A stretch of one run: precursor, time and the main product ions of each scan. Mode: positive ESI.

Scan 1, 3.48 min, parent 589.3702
[197.0552:0.05 213.0520:0.05 257.0781:0.14 275.0886:0.02 301.1045:0.15 319.1157:0.02 345.1297:0.09 363.1414:0.05 389.1567:0.05 407.1676:1.00]

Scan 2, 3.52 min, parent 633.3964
[197.0593:0.05 213.0507:0.06 257.0780:0.15 301.1041:0.19 345.1305:0.18 363.1426:0.07 389.1574:0.09 407.1706:0.08 433.1808:0.05 451.1932:1.00]

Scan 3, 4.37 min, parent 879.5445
[286.0442:0.06 319.8039:0.05 325.3131:0.05 367.3218:0.05 402.6797:0.05 422.2682:0.32 440.2773:1.00 543.3773:0.14 611.6835:0.05]

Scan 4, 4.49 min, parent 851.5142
[263.7783:0.06 266.2943:0.06 394.2354:0.29 412.2465:0.91 422.2675:0.38 440.2777:1.00 454.2974:0.06 515.3493:0.10 543.3809:0.09 757.1722:0.06]

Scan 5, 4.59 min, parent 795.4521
[366.2038:0.24 384.2144:0.75 394.2353:0.34 398.2304:0.04 412.2459:1.00 426.2622:0.04 487.3137:0.11 515.3451:0.09]

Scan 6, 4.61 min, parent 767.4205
[366.2039:0.30 384.2142:1.00 398.2295:0.05 487.3136:0.12]

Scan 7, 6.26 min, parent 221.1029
[55.0852:0.07 75.9157:0.07 77.0962:0.07 87.9559:0.06 108.9682:0.07 109.9994:0.17 122.8361:0.06 177.1134:1.00 180.8302:0.06 197.0530:0.16]

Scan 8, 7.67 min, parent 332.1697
[110.0000:0.16 113.1253:0.06 120.0805:0.21 166.0859:1.00 197.0558:0.15 217.8279:0.06 247.0291:0.06 319.2327:0.06]

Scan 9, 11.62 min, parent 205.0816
[53.0230:0.06 95.0659:0.06 102.9730:0.06 110.0030:0.14 160.0602:1.00 195.8881:0.06 197.0578:0.17]

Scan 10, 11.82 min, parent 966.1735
[330.8372:0.04 428.0331:0.08 524.0563:0.66 542.0679:0.67 577.8245:0.05 664.1179:1.00 735.6634:0.04 806.6483:0.04 844.1288:0.12 937.0531:0.05]

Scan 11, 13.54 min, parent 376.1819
[110.0038:0.15 157.1449:0.09 158.0922:0.19 175.1188:1.00 197.0461:0.12 201.1347:0.22 212.1034:0.29 246.1575:0.08 247.1402:0.21 340.1664:0.06]

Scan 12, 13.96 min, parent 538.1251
[197.0460:0.13 228.1045:0.07 231.0440:0.21 281.0549:0.07 306.0580:0.31 317.0240:0.10 334.0520:1.00 348.6654:0.06 409.0861:0.44 504.1194:0.09]

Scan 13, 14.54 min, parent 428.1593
[110.0043:0.15 140.9099:0.07 156.9877:0.06 187.1551:0.06 197.0481:0.12 228.1035:0.07 295.1777:0.07 296.2027:0.06 299.1173:1.00 403.4375:0.06]

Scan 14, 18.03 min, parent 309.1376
[88.9214:0.05 109.0901:0.05 110.0053:0.12 124.0763:0.05 136.0136:0.05 170.0627:0.13 188.0739:1.00 197.0493:0.15 200.1349:0.06]

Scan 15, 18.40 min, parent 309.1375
[110.0062:0.14 144.0722:0.04 170.0624:0.12 184.8923:0.04 188.0739:1.00 197.0437:0.11 201.8483:0.04 238.2235:0.04 286.9498:0.04 296.8322:0.04]

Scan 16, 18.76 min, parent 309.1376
[82.0436:0.05 110.0059:0.16 121.0118:0.06 126.9812:0.06 169.1019:0.06 170.0633:0.12 188.0739:1.00 197.0437:0.18 217.2130:0.07]

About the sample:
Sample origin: Schizosaccharomyces pombe
Instrument: LTQ Orbitrap Classic (Thermo Scientific)
Preparation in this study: Cell extracts analysed by HILIC (ZIC-pHILIC 150x2.1 mm, 5 um) on an LTQ Orbitrap with electrospray, positive mode, m/z 100-1000.
Material: cell extract
Title: MetaboLights MTBLS316 - GNPS Specific biomarkers for stochastic division patterns and starvation-induced quiescence under limited glucose levels in fission yeast
Accession: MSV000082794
